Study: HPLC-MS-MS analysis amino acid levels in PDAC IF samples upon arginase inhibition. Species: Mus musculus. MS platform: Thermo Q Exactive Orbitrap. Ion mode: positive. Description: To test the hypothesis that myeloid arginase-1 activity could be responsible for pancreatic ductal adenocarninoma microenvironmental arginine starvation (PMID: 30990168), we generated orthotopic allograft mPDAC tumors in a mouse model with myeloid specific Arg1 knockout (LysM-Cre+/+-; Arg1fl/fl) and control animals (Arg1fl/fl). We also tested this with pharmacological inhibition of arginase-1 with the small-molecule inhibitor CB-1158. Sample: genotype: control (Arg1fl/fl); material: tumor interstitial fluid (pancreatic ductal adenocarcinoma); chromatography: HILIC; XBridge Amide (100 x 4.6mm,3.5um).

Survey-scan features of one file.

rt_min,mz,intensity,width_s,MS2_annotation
9.99,186.988,1.8e6,20,
10.02,62.982,1.3e6,14,
10.06,80.948,9.2e5,45,
10.15,83.060,3.8e6,10,
10.18,64.016,4.3e7,7,
10.18,374.962,5.1e6,34,
10.20,226.988,1.1e7,37,
10.20,292.959,9.9e6,35,
10.20,456.965,1.9e6,36,
10.20,62.982,1.9e6,11,
10.23,64.016,4.4e7,10,
10.23,128.953,1.8e7,35,
10.23,207.972,1.3e6,31,
10.23,270.977,1.3e6,35,
10.23,80.948,1.1e6,16,
10.25,164.930,1.5e6,48,
10.25,106.971,1.1e6,31,
10.30,79.990,1.8e6,29,
10.32,62.982,2.3e6,15,
10.32,185.990,2.0e6,37,
10.32,250.949,1.2e6,16,
10.32,78.956,9.0e5,12,
10.35,83.060,4.1e6,12,
10.35,144.927,3.7e6,23,
10.35,164.008,1.9e6,39,
10.35,142.948,1.6e6,43,
10.42,83.060,4.3e6,9,
10.42,78.956,1.1e6,30,
10.42,126.102,1.1e6,9,
10.44,112.087,1.4e7,13,
10.44,104.107,1.3e6,76,
10.44,228.037,1.2e6,24,
10.47,114.066,1.7e6,65,
10.49,206.055,6.1e6,47,C5H14NNaO4P+
10.49,142.026,4.4e6,57,
10.49,81.045,9.9e5,110,
10.52,64.016,5.9e6,7,
10.52,83.060,3.7e6,7,
10.82,64.016,2.2e6,8,
10.92,184.073,2.4e7,58,C5H15NO4P+
10.92,222.029,1.8e6,56,
10.95,64.016,1.8e6,98,
11.05,83.060,3.2e6,20,
11.13,90.055,1.6e6,26,
11.34,83.060,3.1e6,8,
11.36,90.055,1.5e6,14,
11.56,81.045,8.6e5,14,
11.61,90.055,1.5e6,9,
11.64,203.150,1.0e7,15,
11.64,83.060,3.8e6,27,
11.66,114.066,1.6e6,48,
11.69,60.045,8.3e5,274,
11.79,133.097,1.1e7,31,
11.79,139.111,1.8e6,30,
11.79,279.208,1.2e6,21,
11.79,115.087,1.2e6,15,
11.81,118.086,1.7e6,7,
11.81,178.064,8.6e5,25,
11.84,116.071,4.4e6,37,C5H10NO2+
11.84,121.081,2.1e6,25,
11.86,140.108,1.7e8,31,
11.86,122.084,6.1e7,31,
11.86,122.097,2.2e7,31,
11.86,139.105,6.1e6,31,
11.89,75.076,4.3e6,24,
11.89,246.181,3.3e6,22,
11.89,118.086,1.5e6,9,
11.89,115.087,1.4e6,7,
11.89,191.139,9.6e5,25,
11.91,140.103,1.1e6,22,
12.06,357.249,1.4e6,22,
12.08,121.081,1.1e6,16,
12.08,175.119,9.2e5,30,Arginine; C6H14N4O2 [M+H]+
12.11,185.127,3.9e7,31,
12.11,147.113,2.7e7,31,
12.11,155.127,1.2e7,31,
12.11,189.159,1.2e7,24,
12.11,130.086,7.6e6,31,C6H12NO2+
12.11,137.103,1.9e6,18,
12.11,184.124,1.8e6,31,
12.16,161.128,4.2e6,27,
12.16,83.060,3.7e6,21,
12.16,115.087,8.6e5,36,
12.21,114.066,1.4e6,91,
12.23,137.103,1.4e6,12,
12.26,148.116,1.5e6,10,
12.31,83.060,3.6e6,12,
12.40,90.055,1.5e6,34,
12.43,83.060,3.5e6,15,
12.70,83.060,3.5e6,24,
12.80,90.055,1.3e6,23,
12.93,157.170,3.1e6,36,
13.19,157.170,2.3e6,26,4-Amino-2;2;6;6-tetramethylpyridine; C9H20N2 [M+H]+
13.26,116.071,1.3e6,29,C5H10NO2+
13.31,83.060,3.4e6,9,
13.39,83.060,3.6e6,26,
13.52,81.045,9.2e5,31,
13.65,83.060,3.7e6,9,
13.78,146.165,2.5e6,196,spermidine; C7H19N3 [M+H]+
13.78,90.055,1.0e6,8,
13.83,83.060,3.8e6,8,
13.91,90.055,1.0e6,9,
13.93,122.097,2.3e6,29,
13.93,116.071,1.1e6,29,
13.93,114.066,9.2e5,9,
14.04,118.086,1.3e6,28,C5H12NO2+
14.09,83.060,4.1e6,22,
14.09,74.060,8.1e5,69,
14.14,114.066,9.3e5,20,
14.14,81.045,9.1e5,20,
14.32,83.060,4.2e6,15,
14.40,83.060,4.4e6,20,
14.45,60.045,1.1e6,161,
14.60,60.045,1.3e6,9,
